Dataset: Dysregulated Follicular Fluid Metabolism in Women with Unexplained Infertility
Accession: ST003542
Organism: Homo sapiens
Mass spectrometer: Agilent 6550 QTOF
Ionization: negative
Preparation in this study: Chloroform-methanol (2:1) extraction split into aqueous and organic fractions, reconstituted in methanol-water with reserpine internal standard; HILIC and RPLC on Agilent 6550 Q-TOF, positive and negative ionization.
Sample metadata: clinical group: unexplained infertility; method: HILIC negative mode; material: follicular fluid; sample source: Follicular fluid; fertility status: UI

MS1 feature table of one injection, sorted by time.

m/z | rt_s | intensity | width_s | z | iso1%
299.9523 | 1015 | 9.9e2 | 22 | - | -
237.8570 | 1015 | 3.4e2 | 10 | - | -
136.8640 | 1018 | 8.1e2 | 33 | - | -
203.0826 | 1018 | 7.7e2 | 36 | - | -
179.8416 | 1018 | 6.0e2 | 71 | - | -
265.8494 | 1018 | 5.1e2 | 71 | - | -
263.8891 | 1018 | 4.5e2 | 20 | - | -
177.8421 | 1020 | 4.8e2 | 9 | - | -
413.9326 | 1020 | 3.4e2 | 22 | - | -
114.9870 | 1022 | 3.3e2 | 14 | - | -
146.0240 | 1025 | 5.8e2 | 70 | - | -
154.9333 | 1027 | 8.9e2 | 13 | - | -
257.0695 | 1028 | 1.0e3 | 42 | - | -
110.9416 | 1028 | 8.7e2 | 15 | - | -
158.9758 | 1028 | 6.6e2 | 14 | - | -
261.8931 | 1028 | 5.8e2 | 50 | - | -
156.9300 | 1028 | 5.7e2 | 14 | - | -
100.9142 | 1028 | 5.3e2 | 8 | - | -
202.0548 | 1028 | 4.5e2 | 10 | - | -
140.8671 | 1028 | 3.1e2 | 10 | - | -
138.8684 | 1029 | 7.4e2 | 13 | - | -
177.0408 | 1029 | 5.8e2 | 36 | - | -
180.8623 | 1029 | 4.0e2 | 12 | - | -
146.9612 | 1029 | 4.0e2 | 12 | - | -
148.9499 | 1029 | 3.6e2 | 26 | - | -
193.0537 | 1030 | 7.0e2 | 34 | - | -
158.9078 | 1030 | 5.3e2 | 10 | - | -
114.9377 | 1030 | 3.7e2 | 8 | - | -
112.9853 | 1032 | 5.8e2 | 33 | - | -
121.0287 | 1035 | 5.8e2 | 56 | - | -
158.8928 | 1037 | 6.2e2 | 10 | - | -
158.9529 | 1039 | 3.2e2 | 11 | - | -
220.8080 | 1040 | 9.6e2 | 15 | - | -
256.7694 | 1040 | 6.4e2 | 17 | - | -
137.0246 | 1040 | 4.4e2 | 11 | - | -
216.8094 | 1041 | 5.4e2 | 21 | - | -
143.8644 | 1041 | 4.9e2 | 18 | - | -
208.9138 | 1042 | 5.2e2 | 29 | - | -
122.0252 | 1043 | 3.3e2 | 15 | - | -
258.9226 | 1045 | 4.2e2 | 12 | - | -
